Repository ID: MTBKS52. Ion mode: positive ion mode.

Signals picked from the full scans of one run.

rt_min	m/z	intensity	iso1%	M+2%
17.41	742.732	3.7e1	-	-
17.41	870.764	3.0e1	-	-
17.42	645.614	1.1e2	-	-
17.42	546.503	8.9e1	-	-
17.42	655.580	7.0e1	-	-
17.42	493.442	4.4e1	-	-
17.42	777.559	3.6e1	-	-
17.42	764.524	3.2e1	-	-
17.42	502.435	2.4e1	-	-
17.43	614.562	1.0e2	-	-
17.43	639.636	9.1e1	-	-
17.43	699.646	8.4e1	-	-
17.43	546.491	7.5e1	-	-
17.43	537.515	6.6e1	-	-
17.44	838.836	7.7e1	-	-
17.44	146.984	4.3e1	-	-
17.45	617.581	1.0e2	-	-
17.45	563.526	9.0e1	-	-
17.45	422.339	5.0e1	-	-
17.45	906.823	4.5e1	-	-
17.45	1227.354	3.3e1	-	-
17.45	486.508	2.4e1	-	-
17.45	575.519	8.9e1	-	-
17.45	713.665	5.5e1	-	-
17.46	661.644	1.1e2	-	-
17.46	625.632	9.8e1	-	-
17.46	670.626	9.1e1	-	-
17.46	701.666	7.4e1	-	-
17.46	697.642	7.2e1	-	-
17.46	533.483	5.6e1	-	-
17.46	571.500	4.3e1	-	-
17.46	695.492	2.5e1	-	-
17.47	265.966	1.0e2	-	-
17.47	520.487	8.0e1	-	-
17.47	712.657	5.8e1	-	-
17.47	741.678	5.0e1	-	-
17.47	516.461	3.8e1	-	-
17.47	304.978	2.1e1	-	-
17.48	534.500	1.1e2	-	-
17.48	600.550	9.4e1	-	-
17.48	508.481	8.7e1	-	-
17.48	510.504	8.1e1	-	-
17.48	466.439	3.5e1	-	-
17.49	704.709	1.1e2	-	-
17.49	601.533	1.1e2	-	-
17.49	651.643	1.0e2	-	-
17.49	551.537	9.4e1	-	-
17.49	115.088	9.1e1	-	-
17.49	627.569	6.0e1	-	-
17.49	393.298	3.5e1	-	-
17.49	147.937	2.7e1	-	-
17.49	785.703	2.6e1	-	-
17.49	170.105	2.0e1	-	-
17.50	565.549	1.0e2	-	-
17.50	675.647	1.0e2	-	-
17.50	654.630	9.0e1	-	-
17.50	679.666	8.6e1	-	-
17.50	716.683	8.2e1	-	-
17.50	730.716	7.9e1	-	-
17.50	691.686	7.7e1	-	-
17.50	482.457	5.7e1	-	-
17.50	490.433	2.7e1	-	-
17.50	457.345	2.5e1	-	-
17.50	665.654	1.1e2	-	-
17.50	512.515	8.5e1	-	-
17.50	600.537	8.4e1	-	-
17.50	514.526	4.6e1	-	-
17.50	467.428	2.2e1	-	-
17.50	442.424	1.9e1	-	-
17.51	670.617	1.1e2	-	-
17.51	577.544	1.0e2	-	-
17.51	560.520	9.5e1	-	-
17.51	144.984	8.8e1	-	-
17.51	542.572	4.8e1	-	-
17.51	468.452	4.2e1	-	-
17.51	501.405	2.5e1	-	-
17.52	656.611	1.1e2	-	-
17.52	129.990	4.6e1	-	-
17.52	877.853	2.8e1	-	-
17.53	265.971	1.1e2	-	-
17.53	628.584	1.0e2	-	-
17.53	710.670	7.8e1	-	-
17.53	572.515	7.7e1	-	-
17.53	509.482	5.3e1	-	-
17.53	537.919	3.8e1	-	-
17.53	149.937	2.5e1	-	-
17.53	355.290	2.4e1	-	-
17.54	546.500	9.2e1	-	-
17.54	625.614	9.0e1	-	-
17.54	532.479	8.1e1	-	-
17.54	539.530	6.9e1	-	-
17.54	748.739	4.8e1	-	-
17.54	542.554	4.7e1	-	-
17.54	743.717	4.7e1	-	-
17.55	495.483	2.8e1	-	-
17.55	385.306	1.9e1	-	-
17.56	567.569	1.1e2	-	-
17.56	589.540	9.9e1	-	-
17.56	547.496	6.3e1	-	-
17.56	518.470	5.8e1	-	-
17.56	544.476	5.6e1	-	-
17.56	663.663	1.1e2	-	-
17.56	655.595	8.8e1	-	-
17.56	510.501	8.5e1	-	-
17.57	737.623	2.4e1	-	-
17.58	686.640	9.2e1	-	-
17.58	587.528	7.3e1	-	-
17.58	699.642	7.2e1	-	-
17.58	146.982	5.8e1	-	-
17.58	480.456	4.4e1	-	-
17.58	743.517	2.8e1	-	-
17.59	521.475	4.4e1	-	-
17.59	719.664	3.7e1	-	-
17.60	265.967	1.1e2	-	-
17.60	686.419	1.9e1	-	-
17.61	548.508	8.3e1	-	-
17.61	129.989	3.7e1	-	-
17.61	146.986	7.1e1	-	-
17.61	685.432	5.2e1	-	-
17.61	666.812	4.0e1	-	-
17.62	605.891	5.4e1	-	-
17.62	1226.292	3.8e1	-	-
17.62	743.705	2.7e1	-	-
17.63	709.669	6.4e1	-	-
17.63	673.903	5.0e1	-	-
17.63	492.453	3.4e1	-	-
17.64	630.585	1.1e2	-	-
17.64	576.539	1.1e2	-	-
17.64	600.547	6.7e1	-	-
17.64	744.741	5.7e1	-	-
17.64	431.923	3.2e1	-	-
17.64	597.497	3.2e1	-	-
17.66	1314.781	9.5e1	-	-
17.66	669.602	7.3e1	-	-
17.66	870.795	6.1e1	-	-
17.67	1246.788	9.1e1	-	-
17.67	567.548	8.4e1	-	-
17.67	656.601	8.2e1	-	-
17.67	605.902	6.7e1	-	-
17.67	1382.737	5.9e1	-	-
17.67	547.489	5.1e1	-	-
17.67	1346.677	2.9e1	-	-
17.67	828.787	2.5e1	-	-
17.67	763.752	2.2e1	-	-
17.67	694.707	9.5e1	-	-
17.67	1246.762	8.9e1	-	-
17.67	736.779	5.2e1	-	-
17.67	401.941	4.2e1	-	-
17.67	1111.850	3.1e1	-	-
17.68	1178.784	1.0e2	-	-
17.68	637.646	1.0e2	-	-
17.68	614.558	8.4e1	-	-
17.68	700.666	8.1e1	-	-
17.68	600.540	7.3e1	-	-
17.68	754.719	3.7e1	-	-
17.69	540.550	1.1e2	-	-
17.69	1081.832	5.7e1	-	-
17.69	1315.774	2.8e1	-	-
17.70	677.661	9.4e1	-	-
17.70	659.612	9.2e1	-	-
17.70	573.512	7.1e1	-	-
17.70	506.466	5.8e1	-	-
17.70	511.492	4.2e1	-	-
17.70	975.790	4.0e1	-	-
17.70	1241.240	3.2e1	-	-
17.71	536.519	1.1e2	-	-
17.71	673.638	9.5e1	-	-
17.71	584.496	2.9e1	-	-
17.72	574.529	1.0e2	-	-
17.72	642.589	9.5e1	-	-
17.72	553.555	8.6e1	-	-
17.72	510.497	8.4e1	-	-
17.72	581.572	1.0e2	-	-
17.72	629.558	8.5e1	-	-
17.72	512.520	7.4e1	-	-
17.72	627.556	7.3e1	-	-
17.72	521.487	5.6e1	-	-
17.72	740.673	4.3e1	-	-
17.73	603.560	1.1e2	-	-
17.73	877.847	4.7e1	-	-
17.74	265.969	1.0e2	-	-
17.74	714.692	9.1e1	-	-
17.74	601.544	8.6e1	-	-
17.74	551.527	8.1e1	-	-
17.74	520.483	6.7e1	-	-
17.74	129.992	4.8e1	-	-
17.74	103.961	4.6e1	-	-
17.74	504.451	3.8e1	-	-
17.74	1043.819	2.7e1	-	-
17.75	637.634	1.1e2	-	-
17.75	588.549	1.1e2	-	-
17.75	548.519	9.9e1	-	-
17.75	704.695	8.5e1	-	-
17.75	689.660	8.1e1	-	-
17.75	532.478	6.3e1	-	-
17.75	559.491	5.3e1	-	-
17.75	558.499	4.7e1	-	-
17.76	614.569	1.1e2	-	-
17.76	567.568	9.7e1	-	-
17.76	645.611	9.2e1	-	-
17.76	561.515	8.7e1	-	-
17.76	522.515	8.3e1	-	-
17.76	694.695	7.9e1	-	-
17.76	708.699	7.3e1	-	-
17.76	547.493	7.0e1	-	-
17.77	645.600	1.0e2	-	-
17.77	565.537	9.6e1	-	-
17.77	657.608	9.5e1	-	-
17.77	691.672	9.1e1	-	-
17.77	522.500	8.7e1	-	-
17.77	734.769	7.8e1	-	-
17.77	720.730	6.9e1	-	-
17.77	469.924	6.4e1	-	-
17.77	545.477	4.7e1	-	-
17.77	737.677	4.2e1	-	-
17.78	643.590	1.0e2	-	-
17.78	628.587	9.0e1	-	-
17.78	711.651	5.3e1	-	-
17.78	518.467	4.6e1	-	-
17.78	524.515	9.9e1	-	-
17.78	599.529	6.5e1	-	-
17.78	103.956	5.9e1	-	-
17.78	509.484	4.0e1	-	-
17.80	146.987	8.7e1	-	-
17.82	103.508	1.1e2	-	-
17.83	304.890	9.7e1	-	-
17.83	169.981	1.1e2	-	-
17.84	127.969	2.6e1	-	-
17.85	171.995	5.8e1	-	-
17.86	359.804	3.4e1	-	-
17.86	109.022	2.9e1	-	-
17.87	142.968	1.0e2	-	-
17.87	494.802	4.7e1	-	-
17.87	413.798	1.4e1	-	-
17.87	134.479	9.5e0	-	-
17.88	263.865	3.5e1	-	-
17.89	170.973	1.7e1	-	-
17.89	133.933	9.9e1	-	-
17.89	296.866	4.2e1	-	-
17.89	398.764	3.2e1	-	-
17.90	440.780	7.7e0	-	-
17.91	110.518	5.5e1	-	-
17.91	110.969	1.5e1	-	-
17.93	303.887	1.1e2	-	-
17.93	363.792	8.3e1	-	-
17.93	408.782	7.4e1	-	-
17.93	110.521	5.2e1	-	-
17.93	230.898	2.8e1	-	-
17.93	257.891	1.4e1	-	-
17.94	159.971	1.1e2	-	-
17.94	145.935	4.1e1	-	-
17.94	480.720	4.1e1	-	-
17.94	124.962	1.4e1	-	-
17.94	171.997	7.7e1	-	-
17.94	450.768	1.1e1	-	-
17.95	112.961	4.6e1	-	-
17.95	140.991	2.3e1	-	-
17.95	640.624	1.2e1	-	-
17.96	117.966	1.1e1	-	-
17.96	112.522	8.5e0	-	-
17.97	456.766	2.2e1	-	-
17.98	143.963	4.9e1	-	-
17.98	426.843	2.6e1	-	-
17.98	261.902	2.1e1	-	-
17.99	114.970	7.8e1	-	-
17.99	100.508	2.2e1	-	-
17.99	731.561	1.1e1	-	-
18.00	293.848	7.3e1	-	-
18.00	115.962	3.1e1	-	-
18.00	159.976	8.2e1	-	-
18.00	338.851	6.2e1	-	-
18.00	461.758	1.2e1	-	-
18.01	414.749	7.0e1	-	-
18.01	145.981	2.4e1	-	-
18.01	562.689	2.3e1	-	-
18.03	363.790	4.5e1	-	-
18.03	117.956	2.8e1	-	-
18.04	139.971	9.0e1	-	-
18.04	415.761	2.8e1	-	-
18.05	310.854	6.3e1	-	-
18.05	165.455	6.2e1	20	-
18.05	337.851	1.8e1	-	-
18.05	109.017	1.7e1	-	-
18.05	112.959	3.8e1	-	-
18.06	159.971	9.9e1	-	-
18.06	293.854	7.9e1	-	-
18.07	318.801	2.8e1	-	-
18.08	287.896	9.8e1	-	-
18.11	158.002	7.1e0	-	-
18.11	172.000	3.5e1	-	-
18.11	235.948	6.1e0	-	-
18.12	169.979	2.8e1	-	-
18.12	386.845	2.7e1	-	-
18.12	406.799	1.2e1	-	-
18.13	195.924	1.4e1	-	-
18.15	385.822	3.6e1	-	-
18.15	153.952	1.6e1	-	-
18.15	117.971	1.1e1	-	-
18.16	114.971	6.0e1	-	-
18.16	142.965	5.9e1	-	-
18.16	112.957	2.3e1	-	-
18.16	398.730	1.0e1	-	-
18.18	234.955	6.5e1	-	-
18.18	293.852	4.9e1	-	-
18.18	111.023	4.2e1	-	-
18.18	169.981	1.4e1	-	-
18.20	305.856	2.1e1	-	-
18.21	383.820	7.1e0	-	-
18.22	140.966	1.3e1	-	-
18.22	143.962	3.5e1	-	-
18.22	149.953	2.0e1	-	-
18.23	149.035	5.0e0	-	-
18.24	186.963	5.8e1	-	-
18.24	137.989	9.1e0	-	-
18.25	105.963	8.6e0	-	-
18.26	135.945	9.1e0	-	-
18.26	356.858	6.1e0	-	-
18.26	130.014	4.1e0	-	-
18.27	139.970	5.1e1	-	-
18.27	143.958	2.8e1	-	-
18.27	163.950	6.1e0	-	-
18.27	145.936	3.3e1	-	-
18.27	111.022	2.5e1	-	-
18.27	103.959	7.1e0	-	-
18.28	111.971	3.7e1	-	-
18.28	318.795	1.4e1	-	-
18.28	118.941	1.2e1	-	-
18.28	339.847	9.1e0	-	-
18.28	114.080	8.8e0	-	-
18.31	153.956	1.4e1	-	-
18.32	112.962	2.4e1	-	-
18.32	187.978	6.1e0	-	-
18.32	525.689	5.1e0	-	-
18.32	286.862	3.0e0	-	-
18.34	414.757	2.4e1	-	-
18.35	185.926	6.1e0	-	-
18.35	379.787	4.1e0	-	-
18.37	108.959	9.1e0	-	-
18.38	107.947	8.1e0	-	-
18.41	155.974	6.3e0	-	-
18.42	169.984	4.1e0	-	-
18.43	408.791	1.8e1	-	-
18.43	100.936	1.2e1	-	-
18.43	139.028	1.0e1	-	-
18.44	193.926	3.8e1	-	-
18.44	131.931	1.1e1	-	-
18.44	103.957	8.1e0	-	-
18.44	386.809	4.1e0	-	-
18.44	125.952	3.0e0	-	-
18.44	371.304	2.0e0	-	-
18.45	301.881	5.1e0	-	-
18.46	159.971	3.9e1	-	-
18.46	652.716	2.0e0	-	-
18.47	118.946	3.4e1	15	-
18.47	187.961	5.1e0	-	-
18.48	117.936	3.3e1	-	-
18.48	144.935	8.1e0	-	-
18.48	411.778	3.0e0	-	-
18.49	100.929	6.1e0	-	-
18.49	242.907	4.1e0	-	-
18.49	471.806	3.0e0	-	-
18.50	111.972	1.8e1	-	-
18.51	158.966	1.0e2	-	-
18.52	211.930	7.1e0	-	-
18.53	130.968	7.4e1	-	-
18.53	143.961	3.3e1	-	-
18.53	195.974	2.0e0	-	-
18.54	146.935	1.2e1	-	-
18.54	238.942	5.1e0	-	-
18.54	459.748	3.0e0	-	-
18.54	146.944	1.8e1	-	-
18.54	144.979	7.1e0	-	-
18.54	151.941	4.1e0	-	-
18.57	135.950	1.9e1	-	-
18.57	328.859	5.1e0	-	-
18.58	100.935	1.5e1	-	-
18.58	255.863	6.1e0	-	-
18.58	439.798	3.2e0	-	-
18.58	158.022	2.0e0	-	-
18.59	111.034	9.1e0	-	-
18.60	408.795	1.3e1	-	-
18.60	230.885	4.1e0	-	-
18.60	576.638	2.0e0	-	-
18.60	147.058	2.0e0	-	-
18.60	103.951	4.1e0	-	-
18.61	195.921	1.1e1	-	-
18.61	140.967	7.1e0	-	-
18.61	137.975	5.1e0	-	-
18.61	183.980	3.0e0	-	-
18.62	128.955	5.2e1	-	-
18.63	144.960	6.1e0	-	-
18.65	139.029	1.3e1	-	-
18.65	112.966	6.1e0	-	-
18.65	157.026	4.1e0	-	-
18.65	211.934	7.1e0	-	-
18.66	111.026	1.2e1	-	-
18.67	107.968	1.1e1	-	-
18.67	129.055	3.0e0	-	-
18.68	108.960	3.0e0	-	-
18.68	450.720	3.0e0	-	-
